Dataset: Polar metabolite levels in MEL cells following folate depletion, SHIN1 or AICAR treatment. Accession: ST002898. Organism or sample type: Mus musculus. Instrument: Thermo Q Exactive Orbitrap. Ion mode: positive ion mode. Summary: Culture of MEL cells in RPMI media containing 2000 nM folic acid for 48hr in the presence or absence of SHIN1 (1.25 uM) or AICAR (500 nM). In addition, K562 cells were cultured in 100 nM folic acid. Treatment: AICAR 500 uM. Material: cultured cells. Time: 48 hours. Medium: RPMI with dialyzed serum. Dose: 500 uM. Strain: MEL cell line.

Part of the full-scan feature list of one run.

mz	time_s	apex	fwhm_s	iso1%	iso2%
103.087	131	8.6e6	13	6	-
128.118	131	8.4e6	10	-	-
151.098	131	7.2e6	20	8	-
137.082	131	6.6e6	20	-	-
153.114	131	6.6e6	11	-	-
111.092	131	6.5e6	13	-	-
110.071	131	6.4e6	7	-	-
87.092	131	5.2e6	23	-	-
165.114	131	3.4e6	19	-	-
138.103	131	2.9e6	23	-	-
139.098	131	2.6e6	20	-	-
98.071	133	4.9e7	7	-	-
112.087	133	1.2e7	23	7	-
140.082	133	7.2e6	24	-	-
142.098	133	4.3e6	17	-	-
86.097	134	1.3e7	4	-	-
192.087	134	3.7e6	9	-	-
281.134	134	3.5e6	5	14	2
230.066	134	3.5e6	10	-	-
344.228	134	2.6e6	6	15	-
261.061	134	2.2e6	4	12	-
218.066	135	1.4e8	7	9	1
178.071	135	1.6e7	7	6	-
130.050	135	9.7e6	7	-	-
186.040	135	6.2e6	9	7	-
236.077	135	5.5e6	6	-	-
300.202	135	4.0e6	5	13	7
221.066	135	3.8e6	16	-	-
243.098	135	3.7e6	7	-	-
258.059	135	3.6e6	7	12	-
235.093	135	3.1e6	6	-	-
274.092	135	3.1e6	6	9	-
158.045	135	2.9e6	9	-	-
264.108	136	5.1e6	7	11	-
256.176	136	3.2e6	4	-	-
239.149	137	9.5e6	6	-	-
183.077	137	9.2e6	9	9	-
144.982	137	7.3e6	6	-	-
222.097	137	5.5e6	9	-	-
325.122	137	3.6e6	4	13	8
252.108	137	2.8e6	13	-	-
146.981	137	2.8e6	6	-	-
81.045	138	8.3e6	4	-	-
123.079	138	3.8e6	6	-	-
250.092	138	3.6e6	13	-	-
185.056	140	1.1e7	12	8	-
203.055	141	5.6e7	10	9	1
238.092	141	2.1e7	12	8	2
244.082	141	1.5e7	12	11	-
185.092	141	9.9e6	16	9	-
243.048	141	8.0e6	10	8	-
143.034	141	5.4e6	10	-	-
175.060	141	3.8e6	10	-	-
195.123	143	1.8e7	17	9	4
104.071	148	3.3e6	19	-	-
145.050	148	2.5e6	16	-	-
199.072	150	2.5e7	12	8	-
141.066	150	9.7e6	12	7	-
148.077	150	7.1e6	10	-	-
114.092	150	4.2e6	10	-	-
813.685	150	4.1e6	30	59	18
215.066	150	2.9e6	19	-	-
278.087	150	2.8e6	23	-	-
204.051	150	2.4e6	12	-	-
109.040	150	2.4e6	9	-	-
155.045	151	6.8e6	10	7	-
182.093	151	2.3e6	13	-	-
144.982	153	5.1e6	7	-	-
104.107	153	3.9e6	10	-	-
99.075	153	3.0e6	10	-	-
333.335	153	2.4e6	16	13	-
181.026	154	2.3e6	12	-	-
85.076	156	1.7e7	19	5	-
127.087	156	1.4e7	12	7	-
332.331	156	1.1e7	16	-	-
125.071	156	8.0e6	13	5	-
220.082	156	7.9e6	13	-	-
149.082	156	7.3e6	12	8	-
246.097	156	3.0e6	16	-	-
107.061	156	2.7e6	12	-	-
81.045	157	1.2e7	12	-	-
86.097	157	9.6e6	13	-	-
128.054	157	7.2e6	6	-	-
99.055	157	2.9e6	12	-	-
260.077	157	2.5e6	36	13	-
124.087	159	8.8e7	25	-	-
123.079	159	8.6e6	6	8	6
127.050	160	2.5e8	6	-	-
171.077	160	1.2e7	7	-	-
95.024	161	2.6e7	7	4	-
113.035	161	1.5e7	13	4	-
104.034	161	3.2e6	11	-	-
168.123	161	2.7e6	10	-	-
151.097	163	8.2e6	11	7	-
171.077	166	1.8e7	10	8	-
81.045	166	1.1e7	9	-	-
123.079	166	5.6e6	7	12	-
189.087	166	3.8e6	13	-	-
85.076	167	2.2e7	29	4	-
170.045	169	1.5e7	23	9	-
188.056	170	1.5e7	20	8	-
194.081	170	5.2e6	29	-	-
250.092	170	2.3e6	13	-	-
206.066	171	5.1e6	13	9	-
228.048	171	2.2e6	23	-	-
155.082	173	9.3e6	7	-	-
157.061	173	8.3e6	7	-	-
86.097	176	1.3e7	6	-	-
144.982	176	1.1e7	6	-	-
146.981	176	4.6e6	6	-	-
225.087	176	4.1e6	17	-	-
169.097	176	2.4e6	16	-	-
83.061	180	1.5e7	11	5	-
142.061	180	2.5e6	11	-	-
155.082	181	2.1e7	9	8	-
134.081	181	5.0e6	14	6	-
73.076	181	4.9e6	10	-	-
296.098	181	3.5e6	17	12	5
224.077	183	6.8e6	10	-	-
90.055	184	2.7e7	7	-	-
438.105	186	1.1e7	10	16	3
123.055	186	9.1e6	11	6	-
141.102	186	8.4e6	13	8	-
191.067	186	4.4e6	16	-	-
139.050	186	3.9e6	11	-	-
159.040	186	3.3e6	14	-	-
437.109	186	2.9e6	7	-	-
510.127	186	2.7e6	7	20	2
201.087	186	2.5e6	29	-	-
86.097	187	1.2e7	9	-	-
144.982	187	5.2e6	6	-	-
104.107	187	3.1e6	6	-	-
176.056	187	2.5e6	27	-	-
146.981	187	2.4e6	6	-	-
98.071	189	6.1e7	6	4	-
81.045	189	8.6e6	6	-	-
103.047	192	1.9e7	6	-	-
406.115	192	6.4e6	10	17	-
234.097	192	4.2e6	24	11	14
132.066	192	3.6e6	16	-	-
160.061	192	3.2e6	19	-	-
214.069	192	2.3e6	14	-	-
192.087	193	3.7e8	13	8	1
120.066	193	2.6e7	17	4	-
391.152	193	1.5e7	8	15	3
102.055	193	1.0e7	13	6	-
174.076	193	5.8e6	14	8	-
218.083	193	4.8e6	13	12	-
390.156	193	3.4e6	9	-	-
319.131	193	2.2e6	9	12	-
86.097	197	8.9e6	9	-	-
296.060	197	8.1e6	11	-	-
392.100	197	7.1e6	7	13	3
495.126	197	3.8e6	9	23	-
180.087	197	3.5e6	19	-	-
141.066	197	3.3e6	14	7	-
104.107	197	2.8e6	9	-	-
350.125	200	3.0e7	6	13	2
187.072	200	9.0e6	11	9	-
349.129	200	7.6e6	6	-	-
454.099	200	3.6e6	6	17	1
500.179	200	2.5e6	7	23	-
368.100	204	7.6e6	15	20	4
272.060	204	6.5e6	15	-	-
382.115	204	3.9e6	11	14	-
137.082	206	3.9e6	13	-	-
81.045	207	8.3e6	6	-	-
326.125	210	1.3e8	11	11	2
325.129	210	3.2e7	11	-	-
309.099	210	1.7e7	11	12	-
430.099	210	8.3e6	11	14	2
484.164	210	6.6e6	11	16	4
291.088	210	5.6e6	11	12	-
429.103	210	3.9e6	13	-	-
308.103	210	3.8e6	11	-	-
354.157	210	3.2e6	13	-	-
331.081	210	3.1e6	11	12	-
483.168	210	3.0e6	11	-	-
277.073	210	2.7e6	11	15	-
95.060	212	4.6e6	6	-	-
127.087	212	4.3e6	21	-	-
185.092	213	1.5e8	17	8	-
343.131	213	2.4e7	7	15	-
86.097	213	1.1e7	6	-	-
151.060	213	1.0e7	10	5	-
342.134	213	6.0e6	7	-	-
144.982	213	5.4e6	6	-	-
354.120	213	5.3e6	11	-	-
133.050	213	5.0e6	11	-	-
104.107	213	3.0e6	6	-	-
210.061	213	2.9e6	6	-	-
146.981	213	2.6e6	6	-	-
173.042	213	2.3e6	6	-	-
168.087	213	2.2e6	10	-	-
85.076	216	3.6e7	6	4	-
188.056	219	5.2e6	16	-	-
149.071	219	2.5e6	17	-	-
271.110	219	9.2e6	11	13	2
270.114	219	2.2e6	9	-	-
113.071	220	6.5e8	11	0	-
114.074	220	3.7e7	11	2	-
95.061	220	1.9e7	11	4	-
222.097	220	9.1e6	19	9	-
167.082	220	6.3e6	19	-	-
169.061	220	4.0e6	16	-	-
207.074	220	3.3e6	17	-	-
287.057	220	2.8e6	6	-	-
170.081	223	9.4e6	14	7	-
118.123	223	7.2e6	14	6	-
113.075	223	4.2e6	11	12	36
128.118	224	5.4e6	63	-	-
137.082	224	4.6e6	13	-	-
124.087	229	1.0e8	49	6	-
81.045	229	1.1e7	10	-	-
123.079	229	6.4e6	7	13	-
135.079	229	2.5e6	14	-	-
144.982	230	1.7e7	6	-	-
146.981	230	8.0e6	6	-	-
104.107	230	6.5e6	6	-	-
216.020	230	2.3e6	6	-	-
150.076	236	6.8e6	30	-	-
217.082	237	1.4e7	14	8	-
243.098	237	9.8e6	16	11	-
171.077	237	4.1e6	20	-	-
144.982	239	9.0e6	6	-	-
146.981	239	4.1e6	6	-	-
104.107	239	3.1e6	6	-	-
142.098	242	3.8e6	30	-	-
101.071	243	9.4e6	24	-	-
140.082	243	8.2e6	50	6	-
122.071	243	7.8e6	49	6	-
126.103	243	7.4e6	56	-	-
149.082	243	6.8e6	39	-	-
153.114	243	4.3e6	60	-	-
165.114	243	2.6e6	57	-	-
112.087	245	1.4e7	39	-	-
103.087	245	1.0e7	32	4	-
73.076	245	1.0e7	16	-	-
144.982	245	8.5e6	6	-	-
215.103	245	8.4e6	43	-	-
137.082	245	7.0e6	54	6	-
110.071	245	5.9e6	24	6	-
97.076	245	5.3e6	13	-	-
111.092	245	5.0e6	57	7	-
104.107	245	4.9e6	6	-	-
125.082	245	4.6e6	67	-	-
146.981	245	3.7e6	6	-	-
136.087	245	3.4e6	54	-	-
138.103	245	2.8e6	40	-	-
166.098	245	2.3e6	56	-	-
128.082	245	2.2e6	34	-	-
99.055	246	3.0e6	29	-	-
252.108	247	8.7e6	14	9	-
180.087	249	1.7e8	39	7	1
157.097	249	5.7e6	21	7	-
105.063	252	3.7e6	11	-	-
123.079	255	4.0e6	7	-	-
81.045	256	8.2e6	7	-	-
301.103	257	3.7e6	19	14	-
161.056	257	3.4e6	17	-	-
113.071	259	1.2e7	6	-	-
155.093	259	3.3e6	29	-	-
125.071	259	3.0e6	39	-	-
115.087	259	2.5e6	34	-	-
193.109	259	2.4e6	6	-	-
126.066	259	2.3e6	59	-	-
181.108	259	2.3e6	49	-	-
206.103	259	2.3e6	29	-	-
162.076	260	2.3e6	43	-	-
130.050	262	2.4e6	19	-	-
143.082	263	4.6e7	17	7	-
136.062	263	7.0e6	16	5	-
98.071	267	3.0e7	13	-	-
123.079	267	3.8e6	7	10	13
217.082	272	3.8e7	14	9	1
141.114	272	2.0e7	17	6	-
199.072	272	9.9e6	13	9	-
118.066	272	3.6e6	96	-	-
191.066	272	3.6e6	13	-	-
85.076	273	2.4e7	6	-	-
335.106	276	2.5e6	13	-	-
240.072	282	3.9e7	9	7	2
245.027	282	1.5e7	13	8	-
220.118	282	1.4e7	23	10	-
470.095	282	1.3e7	10	16	4
205.035	282	7.8e6	9	9	-
382.079	282	5.3e6	10	11	3
469.099	282	3.4e6	10	-	-
475.051	282	3.4e6	11	16	6
188.056	282	2.6e6	14	-	-
289.056	285	3.9e6	17	11	-
278.087	285	2.8e6	16	-	-
241.155	286	3.4e6	20	13	-
86.097	286	3.1e6	6	-	-
155.045	286	2.3e6	17	-	-
267.009	286	2.2e6	6	7	-
353.117	287	3.5e6	19	15	1
120.081	292	2.5e7	17	9	-
144.982	292	5.8e6	9	-	-
146.980	292	2.7e6	6	-	-
128.101	292	2.6e6	16	-	-
176.114	293	9.7e7	16	-	-
166.086	293	5.5e7	17	9	-
129.105	293	3.6e7	13	-	-
175.110	293	7.4e6	16	-	-
201.087	295	1.7e7	33	9	-
129.105	299	2.0e7	7	-	-
123.079	299	3.2e6	10	-	-
99.075	299	2.4e6	10	-	-
222.098	302	3.3e6	6	-	-
81.045	303	6.8e6	10	-	-
254.125	306	4.6e6	14	10	-
137.046	307	2.2e7	6	-	-
148.061	310	2.2e7	50	6	-
144.982	310	9.1e6	6	-	-
146.981	310	4.4e6	6	-	-
282.118	310	3.9e6	30	11	-
120.066	312	8.1e6	32	6	-
137.046	313	5.3e7	6	-	-
159.028	316	4.0e6	16	-	-
137.046	320	6.8e7	12	6	-
126.103	322	6.5e6	88	-	-
173.092	325	5.1e7	14	7	-
111.055	326	7.8e7	10	7	-
129.066	326	5.4e7	13	6	-
247.093	326	5.3e6	16	10	-
132.102	328	4.7e7	19	-	-
73.076	328	1.7e7	6	-	-
101.071	328	1.4e7	6	-	-
86.097	328	1.2e7	22	7	-
140.082	328	9.2e6	12	6	-
97.076	328	8.9e6	6	-	-
87.092	328	4.9e6	12	-	-
154.098	328	4.4e6	6	-	-
308.098	328	3.3e6	19	12	-
145.097	328	3.0e6	6	-	-
117.066	328	2.9e6	6	-	-
115.087	328	2.8e6	6	-	-
193.109	328	2.7e6	6	-	-
170.093	328	2.7e6	6	-	-
152.082	328	2.6e6	16	-	-
127.087	328	2.5e6	6	-	-
128.082	328	2.5e6	33	-	-
250.092	328	2.4e6	5	-	-
169.109	328	2.3e6	7	-	-
156.077	328	2.3e6	7	-	-
125.090	333	5.4e6	26	-	-
81.045	333	4.3e6	9	5	-
123.079	333	2.3e6	7	-	-
110.035	336	1.2e7	6	-	-
137.082	338	3.0e6	12	-	-
259.104	342	2.1e8	14	10	1
127.062	342	1.4e7	17	5	-
110.035	342	1.2e7	7	6	-
281.086	342	9.1e6	16	9	1
242.077	342	6.8e6	16	-	-
517.201	342	3.2e6	13	24	-
260.101	342	2.4e6	14	-	-
260.088	342	2.2e6	14	-	-
144.982	345	3.4e6	9	-	-
204.123	349	2.5e6	19	10	-
137.046	355	6.9e6	6	-	-
85.076	357	9.7e6	9	-	-
81.045	357	6.2e6	6	-	-
144.982	357	3.9e6	6	-	-
132.102	358	5.0e7	22	6	-
162.076	358	1.2e7	27	7	-
137.082	359	3.4e6	42	-	-
231.098	361	7.7e6	23	10	-
139.119	362	3.3e7	22	-	-
92.110	362	5.6e6	23	-	-
123.079	364	4.0e6	6	8	-
137.046	367	1.4e7	12	-	-
269.088	368	4.3e6	17	13	-
307.114	368	3.2e6	24	-	-
98.071	370	4.1e7	9	-	-
144.982	370	4.2e6	7	-	-
173.056	374	4.6e6	17	-	-
98.071	377	3.0e7	6	-	-
81.045	377	2.3e6	6	-	-
188.071	378	4.3e6	20	10	-
205.097	380	4.7e6	19	10	-
150.059	381	8.3e6	20	7	-
120.066	382	1.5e7	33	5	-
156.072	382	9.3e6	23	-	-
203.103	385	5.2e7	17	8	-
98.071	385	3.1e7	6	-	-
138.049	385	2.9e6	26	-	-
102.055	390	1.6e7	33	4	-
204.087	391	4.0e6	22	-	-
222.097	393	3.1e6	19	9	-
86.097	395	2.6e6	6	-	-
244.079	395	2.3e6	28	-	-
98.071	398	2.7e7	6	5	-
159.077	398	9.9e6	17	7	-
141.066	398	9.4e6	15	6	-
81.045	398	2.3e6	4	-	-
224.113	400	2.7e6	16	8	-
171.077	410	4.4e6	64	7	-
81.045	410	2.3e6	4	-	-
